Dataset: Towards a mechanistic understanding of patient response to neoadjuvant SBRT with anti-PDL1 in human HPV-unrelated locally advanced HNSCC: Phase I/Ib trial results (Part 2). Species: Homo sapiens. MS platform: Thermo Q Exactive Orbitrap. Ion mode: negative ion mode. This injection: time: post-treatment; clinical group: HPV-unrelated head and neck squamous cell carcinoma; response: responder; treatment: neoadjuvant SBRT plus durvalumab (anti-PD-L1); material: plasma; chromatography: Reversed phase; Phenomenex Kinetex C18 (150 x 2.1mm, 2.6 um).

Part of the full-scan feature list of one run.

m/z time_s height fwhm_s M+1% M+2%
116.011 134 2.6e4 3 - -
247.048 134 2.6e4 5 - -
198.065 134 2.6e4 3 - -
203.044 134 2.5e4 6 - -
221.045 134 2.4e4 3 - -
115.014 135 9.9e4 16 - -
119.007 135 4.3e4 15 - -
134.022 135 4.2e4 16 - -
179.020 135 4.0e4 12 - -
72.992 135 4.0e4 18 - -
139.014 135 3.3e4 25 - -
85.003 135 5.7e4 17 - -
197.154 136 1.1e5 2 - -
135.019 136 1.4e5 19 - -
117.027 136 8.6e4 15 - -
170.035 136 6.5e4 17 - -
212.068 136 5.4e4 13 - -
243.063 136 4.8e4 13 - -
249.053 136 4.1e4 13 - -
222.078 136 4.1e4 18 - -
145.022 136 3.9e4 18 - -
268.059 136 3.7e4 14 - -
185.057 137 1.7e5 19 - -
154.027 137 1.5e5 2 - -
223.073 137 1.5e5 18 - -
187.062 137 1.3e5 20 - -
181.051 137 1.3e5 13 - -
160.050 137 1.2e5 21 - -
210.041 137 1.1e5 13 - -
196.026 137 1.1e5 13 - -
145.038 137 1.0e5 13 - -
183.054 137 1.0e5 16 - -
236.069 137 1.0e5 16 - -
223.037 137 9.4e4 16 - -
208.062 137 9.4e4 16 - -
239.068 137 9.3e4 13 - -
214.073 137 9.1e4 18 - -
148.038 137 9.0e4 13 - -
77.013 137 8.2e4 13 - -
238.048 137 7.9e4 13 - -
160.033 137 6.8e4 19 - -
200.021 137 6.7e4 13 - -
180.040 137 5.8e4 13 - -
66.016 137 5.7e4 16 - -
209.021 137 5.6e4 13 - -
241.084 137 5.6e4 15 - -
153.019 137 5.5e4 10 - -
251.068 137 5.4e4 12 - -
222.041 137 5.3e4 13 - -
199.025 137 5.0e4 16 - -
147.019 137 4.8e4 9 - -
194.034 137 4.7e4 14 - -
198.053 137 4.3e4 13 - -
246.053 137 4.1e4 13 - -
227.032 137 4.1e4 18 - -
213.041 137 4.0e4 13 - -
262.084 137 3.9e4 12 - -
174.049 137 3.9e4 3 - -
134.018 137 3.9e4 18 - -
263.080 137 3.9e4 16 - -
249.089 137 3.4e4 19 - -
226.061 137 3.4e4 10 - -
174.066 137 3.1e4 16 - -
81.008 137 3.1e4 6 - -
230.068 137 3.1e4 18 - -
247.073 137 3.0e4 9 - -
110.023 137 2.6e4 2 - -
297.243 137 8.7e4 1 - -
171.054 137 7.5e4 18 - -
248.069 137 6.4e4 16 - -
219.042 137 5.1e4 13 - -
226.084 137 4.9e4 15 - -
162.049 137 4.5e4 16 - -
208.050 137 3.9e4 16 - -
260.069 137 3.4e4 12 - -
117.032 137 3.2e4 11 - -
166.040 137 3.1e4 8 - -
239.032 137 3.0e4 5 - -
202.036 138 1.3e5 18 - -
129.032 138 1.3e5 13 - -
119.047 138 1.2e5 17 - -
146.054 138 1.1e5 20 - -
128.024 138 1.1e5 13 - -
138.066 138 8.9e4 23 - -
185.154 138 7.9e4 2 - -
156.043 138 7.6e4 16 - -
135.038 138 6.8e4 13 - -
175.044 138 6.1e4 13 - -
191.056 138 5.9e4 19 - -
94.011 138 5.7e4 18 - -
233.058 138 5.5e4 13 - -
185.021 138 5.3e4 13 - -
229.084 138 4.9e4 19 - -
220.037 138 4.7e4 13 - -
127.016 138 4.4e4 6 - -
100.003 138 4.4e4 23 - -
226.048 138 4.2e4 13 - -
226.036 138 4.1e4 13 - -
143.047 138 4.0e4 15 - -
264.100 138 4.0e4 19 - -
220.062 138 3.6e4 18 - -
235.037 138 3.5e4 19 - -
253.809 138 3.4e4 16 - -
215.057 138 3.1e4 7 - -
277.059 138 2.9e4 10 - -
186.005 138 2.9e4 10 - -
120.032 138 2.8e4 7 - -
164.028 138 2.6e4 3 - -
181.015 138 2.6e4 4 - -
211.073 138 1.8e5 23 - -
175.061 138 1.8e5 19 - -
161.009 138 1.5e5 17 - -
114.008 138 1.3e5 2 - -
227.068 138 1.3e5 18 - -
133.039 138 1.2e5 19 - -
202.073 138 1.0e5 19 - -
201.052 138 9.8e4 13 - -
215.068 138 9.7e4 16 - -
164.045 138 9.1e4 22 - -
96.055 138 9.0e4 23 - -
237.089 138 8.6e4 19 - -
158.022 138 8.5e4 15 - -
187.036 138 8.2e4 15 - -
134.058 138 7.8e4 19 - -
125.034 138 7.8e4 15 - -
185.082 138 7.8e4 25 - -
224.068 138 7.7e4 18 - -
235.073 138 7.6e4 17 - -
252.100 138 7.4e4 18 - -
238.084 138 7.3e4 21 - -
234.053 138 7.0e4 13 - -
190.072 138 6.9e4 17 - -
250.084 138 6.4e4 19 - -
199.062 138 6.3e4 19 - -
187.073 138 6.0e4 23 - -
240.063 138 5.6e4 18 - -
196.050 138 5.4e4 16 - -
197.021 138 5.0e4 13 - -
189.052 138 4.9e4 13 - -
203.057 138 4.9e4 15 - -
93.044 138 4.8e4 13 - -
197.034 138 4.8e4 16 - -
239.105 138 4.7e4 20 - -
266.079 138 4.7e4 16 - -
199.049 138 4.6e4 15 - -
241.047 138 4.6e4 13 - -
189.028 138 3.9e4 15 - -
134.046 138 3.6e4 21 - -
125.009 138 3.3e4 7 - -
181.039 138 3.2e4 15 - -
173.029 138 3.2e4 5 - -
151.014 138 3.2e4 15 - -
253.084 138 3.1e4 19 - -
198.029 138 3.1e4 18 - -
249.064 138 3.1e4 17 - -
173.070 138 3.0e4 18 - -
203.068 138 2.9e4 12 - -
179.023 138 3.8e4 9 - -
214.048 138 3.3e4 16 - -
174.005 138 3.2e4 12 - -
268.095 138 2.8e4 3 - -
269.212 138 2.4e4 3 - -
223.170 139 8.0e4 1 - -
109.998 139 1.1e5 13 - -
84.008 139 8.8e4 19 - -
210.065 139 3.8e4 12 - -
126.008 139 3.4e4 14 - -
188.045 139 3.2e4 19 - -
235.061 139 2.6e4 3 - -
205.026 139 2.9e4 3 - -
247.048 139 2.6e4 6 - -
365.218 140 1.5e5 10 15 -
305.197 140 9.6e4 25 - -
468.288 140 3.1e4 17 - -
164.057 140 2.9e4 6 - -
192.015 140 2.3e4 13 - -
195.067 140 3.7e4 21 - -
185.070 140 3.2e4 9 - -
275.080 140 3.2e4 15 - -
180.018 140 2.3e4 2 - -
251.080 140 2.2e4 3 - -
132.043 140 5.1e4 14 - -
148.070 140 2.6e4 3 - -
253.048 140 2.0e4 3 - -
154.027 141 1.4e5 5 - -
114.008 141 9.8e4 2 - -
467.286 142 1.1e5 25 - -
857.519 142 3.0e4 2 - -
141.029 143 2.2e4 12 - -
198.061 143 2.2e4 3 - -
91.005 143 2.0e4 12 - -
299.259 143 4.0e4 3 - -
297.243 143 3.7e4 3 - -
277.095 143 2.1e4 11 - -
110.023 144 1.9e4 8 - -
189.060 144 1.7e4 4 - -
179.020 144 2.9e4 9 - -
174.049 144 2.9e4 3 - -
127.015 144 2.6e4 7 - -
247.073 144 2.4e4 3 - -
